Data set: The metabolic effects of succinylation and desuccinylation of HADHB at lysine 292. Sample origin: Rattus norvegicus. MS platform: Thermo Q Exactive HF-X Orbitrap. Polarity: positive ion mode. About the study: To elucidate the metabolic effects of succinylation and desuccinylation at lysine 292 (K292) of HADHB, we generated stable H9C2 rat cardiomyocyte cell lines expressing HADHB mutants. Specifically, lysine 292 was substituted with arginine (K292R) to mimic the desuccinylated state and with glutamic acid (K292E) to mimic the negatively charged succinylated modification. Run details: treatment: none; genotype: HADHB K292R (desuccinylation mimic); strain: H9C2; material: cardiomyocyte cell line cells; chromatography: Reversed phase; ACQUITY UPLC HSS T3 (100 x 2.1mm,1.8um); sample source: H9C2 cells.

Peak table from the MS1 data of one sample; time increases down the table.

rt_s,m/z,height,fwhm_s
62,126.0553,1.8e6,12
62,217.1801,1.1e6,10
62,336.8389,1.0e6,9
62,698.7786,6.7e5,4
62,239.0910,6.7e5,7
62,117.1023,3.8e6,328
62,111.0445,1.3e6,10
62,98.0606,1.1e6,10
62,115.0948,1.0e6,10
62,204.0868,9.4e5,8
62,123.0806,9.2e5,10
62,251.0002,8.4e5,10
62,207.1743,7.2e5,7
62,167.1431,6.8e5,6
62,141.0546,5.8e5,6
62,197.1535,5.6e5,7
62,178.0863,5.3e5,7
62,201.1111,4.9e5,6
62,109.0288,4.3e5,6
63,183.0811,7.9e6,10
63,90.0918,2.2e6,13
63,89.0602,1.9e6,12
63,96.0450,1.4e6,10
63,113.0965,1.2e6,10
63,521.1350,9.4e5,10
63,100.0396,8.8e5,10
63,83.0862,7.8e5,10
63,226.0971,7.6e5,10
63,174.1486,7.6e5,6
63,175.0963,6.8e5,8
63,277.1793,6.4e5,6
63,111.0556,4.7e5,7
63,218.1101,4.4e5,6
64,204.1234,5.3e6,4
64,97.0654,3.8e6,62
64,155.1068,2.6e6,53
64,125.0962,2.5e6,13
64,123.1169,1.4e6,10
64,122.0604,1.1e6,10
64,137.0961,8.7e5,10
64,256.2637,6.7e5,10
64,373.0780,6.6e5,4
64,213.1849,6.3e5,9
64,113.1075,6.3e5,8
64,97.0403,5.9e5,8
64,172.1696,5.6e5,7
64,249.1852,5.4e5,5
64,223.0958,5.3e5,7
64,196.0688,4.3e5,4
64,177.0914,3.9e5,7
65,130.0865,5.4e6,7
65,224.1282,4.4e6,11
65,139.1119,4.2e6,73
65,113.0601,3.2e6,19
65,152.0163,1.3e6,10
65,121.1014,1.3e6,11
65,256.0814,7.4e5,3
65,128.1071,6.1e5,9
65,151.0756,5.6e5,6
65,162.0760,6.2e6,9
65,143.0338,2.2e6,118
65,520.1406,1.6e6,10
65,133.0859,1.2e6,7
65,117.0548,9.9e5,6
65,88.1127,8.1e5,8
65,222.1123,8.0e5,7
65,224.0919,6.8e5,5
65,127.0868,6.1e5,6
65,155.1431,5.6e5,7
65,149.1324,4.8e5,5
65,200.1728,4.7e5,7
65,217.1592,4.4e5,4
66,145.0499,7.8e6,74
66,79.0217,2.9e6,6
66,129.1277,2.3e6,12
66,116.0109,2.1e6,6
66,171.1380,1.4e6,11
66,143.0703,1.2e6,10
66,215.1641,1.0e6,8
66,181.1222,8.9e5,10
66,105.0703,8.0e5,10
66,267.0595,6.5e5,3
66,167.0340,6.1e5,4
66,595.1550,5.8e5,7
67,101.0601,8.1e6,10
67,196.9608,7.6e6,10
67,109.1015,5.3e6,13
67,153.1273,5.3e6,13
67,99.0443,3.6e6,16
67,129.0913,3.0e6,17
67,151.1118,2.8e6,55
67,169.1224,2.2e6,9
67,164.1366,2.1e6,11
67,181.0493,1.9e6,13
67,85.0653,1.7e6,10
67,145.1222,1.4e6,7
67,161.0807,1.2e6,10
67,185.1539,1.1e6,10
67,90.0748,8.5e5,8
67,148.0968,7.5e5,7
